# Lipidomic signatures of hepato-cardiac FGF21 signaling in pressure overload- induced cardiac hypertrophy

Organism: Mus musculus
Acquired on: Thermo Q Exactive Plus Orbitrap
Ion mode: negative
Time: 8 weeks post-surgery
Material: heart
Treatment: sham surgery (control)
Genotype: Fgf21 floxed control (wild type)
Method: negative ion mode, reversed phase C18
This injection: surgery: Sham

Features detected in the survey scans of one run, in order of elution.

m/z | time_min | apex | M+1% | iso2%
697.4906 | 3.50 | 5.0e5 | 41 | -
411.3486 | 3.52 | 3.7e5 | 28 | -
335.8567 | 3.55 | 4.7e5 | - | -
217.8777 | 3.55 | 4.3e5 | - | -
207.8778 | 3.55 | 4.2e5 | - | -
180.8585 | 3.55 | 3.9e5 | - | -
240.9112 | 3.55 | 3.4e5 | - | -
184.8630 | 3.55 | 3.2e5 | - | -
174.8599 | 3.55 | 3.0e5 | - | -
161.9124 | 3.55 | 3.0e5 | - | -
205.8770 | 3.55 | 3.0e5 | - | -
177.8589 | 3.55 | 2.9e5 | - | -
178.8578 | 3.55 | 2.9e5 | - | -
274.8961 | 3.55 | 2.9e5 | - | -
197.8557 | 3.55 | 2.7e5 | - | -
177.9075 | 3.55 | 2.7e5 | - | -
247.8237 | 3.55 | 2.5e5 | - | -
150.8883 | 3.55 | 2.5e5 | - | -
171.8842 | 3.55 | 2.4e5 | - | -
164.8880 | 3.55 | 2.2e5 | - | -
341.8848 | 3.55 | 2.1e5 | - | -
325.1810 | 3.55 | 2.1e5 | - | -
304.8660 | 3.55 | 1.9e5 | - | -
201.8791 | 3.55 | 1.8e5 | - | -
259.9011 | 3.55 | 1.8e5 | - | -
182.8606 | 3.55 | 1.8e5 | - | -
161.8883 | 3.55 | 1.7e5 | - | -
247.8922 | 3.55 | 1.7e5 | - | -
203.8774 | 3.55 | 1.7e5 | - | -
209.8799 | 3.55 | 1.7e5 | - | -
204.8782 | 3.55 | 1.6e5 | - | -
179.8591 | 3.55 | 1.6e5 | - | -
210.8479 | 3.55 | 1.5e5 | - | -
241.8253 | 3.55 | 1.5e5 | - | -
176.8581 | 3.55 | 1.4e5 | - | -
298.8674 | 3.55 | 1.4e5 | - | -
206.8784 | 3.55 | 1.4e5 | - | -
182.8556 | 3.55 | 1.4e5 | - | -
301.8664 | 3.55 | 1.3e5 | - | -
217.8533 | 3.55 | 1.3e5 | - | -
166.8900 | 3.55 | 1.3e5 | - | -
160.8877 | 3.55 | 1.2e5 | - | -
219.8748 | 3.55 | 1.1e5 | - | -
180.8549 | 3.55 | 1.0e5 | - | -
206.8500 | 3.55 | 1.0e5 | - | -
238.8306 | 3.55 | 8.7e4 | - | -
152.8854 | 3.55 | 8.6e4 | - | -
202.8623 | 3.55 | 8.2e4 | - | -
306.8682 | 3.55 | 8.2e4 | - | -
256.9063 | 3.55 | 8.1e4 | - | -
300.7845 | 3.55 | 7.9e4 | - | -
303.8664 | 3.55 | 7.8e4 | - | -
239.8172 | 3.55 | 7.8e4 | - | -
249.8925 | 3.55 | 7.2e4 | - | -
300.8657 | 3.55 | 7.2e4 | - | -
236.8685 | 3.55 | 7.1e4 | - | -
214.8509 | 3.55 | 7.1e4 | - | -
179.8560 | 3.55 | 6.9e4 | - | -
220.9838 | 3.55 | 6.8e4 | - | -
267.0064 | 3.55 | 6.7e4 | - | -
275.8959 | 3.55 | 6.6e4 | - | -
249.8259 | 3.55 | 6.6e4 | - | -
239.8682 | 3.55 | 6.1e4 | - | -
158.8894 | 3.58 | 8.9e4 | - | -
242.8165 | 3.58 | 8.5e4 | - | -
196.8780 | 3.58 | 7.5e4 | - | -
212.9973 | 3.58 | 6.8e4 | - | -
302.8653 | 3.60 | 1.3e5 | - | -
209.8491 | 3.60 | 1.3e5 | - | -
156.9798 | 3.60 | 1.3e5 | - | -
201.8469 | 3.60 | 1.2e5 | - | -
475.3832 | 3.60 | 1.1e5 | - | -
211.8494 | 3.60 | 8.8e4 | - | -
180.8894 | 3.60 | 7.5e4 | - | -
208.8483 | 3.60 | 6.2e4 | - | -
365.0247 | 3.60 | 6.2e4 | - | -
159.9744 | 3.63 | 4.6e5 | - | -
155.8858 | 3.63 | 4.6e5 | - | -
216.8791 | 3.63 | 4.5e5 | - | -
279.1638 | 3.63 | 4.5e5 | - | -
293.1797 | 3.63 | 4.2e5 | - | -
473.2830 | 3.63 | 4.1e5 | - | -
219.8781 | 3.63 | 3.6e5 | - | -
604.4624 | 3.63 | 3.4e5 | 30 | -
381.1958 | 3.63 | 3.4e5 | - | -
309.1747 | 3.63 | 3.4e5 | - | -
342.8556 | 3.63 | 3.3e5 | - | -
359.8460 | 3.63 | 3.1e5 | - | -
615.1018 | 3.63 | 2.9e5 | - | -
163.8865 | 3.63 | 2.9e5 | - | -
415.1800 | 3.63 | 2.9e5 | - | -
588.0829 | 3.63 | 2.7e5 | - | -
443.3683 | 3.63 | 2.6e5 | - | -
353.2010 | 3.63 | 2.5e5 | - | -
465.1756 | 3.63 | 2.4e5 | - | -
762.6010 | 3.63 | 2.2e5 | 34 | -
341.8579 | 3.63 | 2.0e5 | - | -
212.8487 | 3.63 | 1.8e5 | - | -
725.6426 | 3.63 | 1.8e5 | 43 | -
218.8773 | 3.63 | 1.7e5 | - | -
358.8482 | 3.63 | 1.6e5 | - | -
227.9066 | 3.63 | 1.5e5 | - | -
326.1843 | 3.63 | 1.5e5 | - | -
839.6199 | 3.63 | 1.4e5 | - | -
423.3851 | 3.63 | 1.3e5 | - | -
593.0796 | 3.63 | 1.2e5 | - | -
228.8534 | 3.63 | 1.1e5 | - | -
481.3329 | 3.63 | 1.1e5 | - | -
317.0054 | 3.63 | 1.1e5 | - | -
349.8171 | 3.63 | 9.5e4 | - | -
245.8159 | 3.63 | 8.9e4 | - | -
210.9162 | 3.63 | 7.9e4 | - | -
681.0392 | 3.63 | 7.9e4 | - | -
639.0291 | 3.63 | 7.8e4 | - | -
177.8879 | 3.63 | 7.2e4 | - | -
527.0347 | 3.63 | 7.2e4 | - | -
579.0280 | 3.63 | 7.1e4 | - | -
192.9279 | 3.63 | 6.8e4 | - | -
185.8631 | 3.63 | 6.7e4 | - | -
485.0251 | 3.63 | 6.2e4 | - | -
324.8947 | 3.63 | 6.1e4 | - | -
202.8584 | 3.63 | 6.1e4 | - | -
214.8458 | 3.63 | 6.1e4 | - | -
513.0196 | 3.67 | 6.6e4 | - | -
183.8551 | 3.67 | 6.1e4 | - | -
870.5305 | 3.68 | 1.8e5 | 56 | -
383.3471 | 3.72 | 1.1e5 | - | -
580.3400 | 3.74 | 1.3e5 | 40 | -
741.4536 | 3.74 | 1.2e5 | 51 | -
226.8696 | 3.74 | 9.9e4 | - | -
669.4958 | 3.75 | 1.2e5 | 44 | -
505.3330 | 3.77 | 1.2e5 | - | -
854.5350 | 3.79 | 9.6e4 | 74 | -
678.4957 | 3.85 | 9.7e4 | 44 | -
662.4651 | 3.85 | 7.0e4 | - | -
867.5194 | 3.87 | 3.3e5 | 55 | -
782.4777 | 3.87 | 1.7e5 | 43 | -
843.5194 | 3.88 | 2.6e5 | 53 | -
609.5219 | 3.88 | 9.4e4 | - | -
551.3388 | 3.90 | 2.5e5 | 30 | -
226.8698 | 3.90 | 9.4e4 | - | -
854.4990 | 3.90 | 9.0e4 | 48 | -
212.9974 | 3.90 | 6.8e4 | - | -
204.9396 | 3.91 | 4.2e5 | - | -
819.5197 | 3.91 | 2.8e5 | 51 | -
905.5203 | 3.91 | 8.2e4 | - | -
346.1778 | 3.92 | 1.6e5 | - | -
564.3449 | 3.92 | 1.6e5 | 44 | -
880.5150 | 3.96 | 2.7e5 | 51 | 15
178.8578 | 3.96 | 1.4e5 | - | -
471.3994 | 3.96 | 6.7e4 | - | -
161.8929 | 3.97 | 3.7e5 | - | -
764.4671 | 3.97 | 1.7e5 | 46 | -
425.3645 | 3.99 | 3.0e5 | 19 | -
618.4775 | 4.00 | 1.2e5 | 41 | -
766.4830 | 4.00 | 7.1e4 | 67 | -
846.5300 | 4.01 | 2.9e5 | 56 | 13
840.5406 | 4.04 | 8.1e4 | 39 | -
204.9396 | 4.07 | 3.9e5 | - | -
176.8583 | 4.07 | 7.1e4 | - | -
641.4104 | 4.08 | 7.9e4 | - | -
218.8773 | 4.10 | 1.6e5 | - | -
830.4990 | 4.10 | 1.0e5 | 54 | -
711.5064 | 4.10 | 9.2e4 | - | -
173.8813 | 4.11 | 7.5e4 | - | -
621.4378 | 4.12 | 6.3e4 | - | -
881.5198 | 4.14 | 2.6e5 | 44 | 14
869.5353 | 4.15 | 1.4e5 | 44 | -
855.5045 | 4.15 | 6.3e4 | - | -
793.5042 | 4.17 | 1.1e5 | 42 | -
226.8698 | 4.17 | 9.7e4 | - | -
245.0041 | 4.17 | 6.8e4 | - | -
817.5037 | 4.19 | 2.4e5 | 47 | -
681.4955 | 4.19 | 1.2e5 | 40 | -
856.5145 | 4.20 | 9.8e4 | - | -
889.5362 | 4.20 | 7.0e4 | - | -
1021.4768 | 4.20 | 6.7e4 | - | -
231.9314 | 4.21 | 2.7e5 | - | -
194.9878 | 4.21 | 7.5e4 | - | -
758.4775 | 4.22 | 8.3e4 | - | -
555.4272 | 4.22 | 7.9e4 | - | -
795.5195 | 4.24 | 1.4e5 | 50 | -
411.3850 | 4.27 | 2.3e5 | 28 | -
577.4847 | 4.27 | 1.0e5 | - | -
794.5549 | 4.27 | 7.6e4 | 50 | -
857.5196 | 4.28 | 3.3e5 | 50 | -
761.5461 | 4.33 | 7.2e4 | - | -
178.8577 | 4.34 | 1.1e5 | - | -
161.8928 | 4.35 | 4.2e5 | - | -
652.4569 | 4.35 | 2.0e5 | 29 | -
226.8698 | 4.35 | 8.8e4 | - | -
725.5220 | 4.38 | 1.4e5 | 41 | -
162.9976 | 4.39 | 6.6e4 | - | -
939.5524 | 4.41 | 1.2e5 | 50 | -
862.5387 | 4.41 | 8.7e4 | 55 | -
230.9882 | 4.41 | 6.5e4 | - | -
1071.4909 | 4.42 | 1.2e5 | 64 | -
933.4232 | 4.42 | 1.1e5 | 55 | -
839.6195 | 4.42 | 1.1e5 | - | -
1036.5391 | 4.42 | 9.9e4 | 79 | -
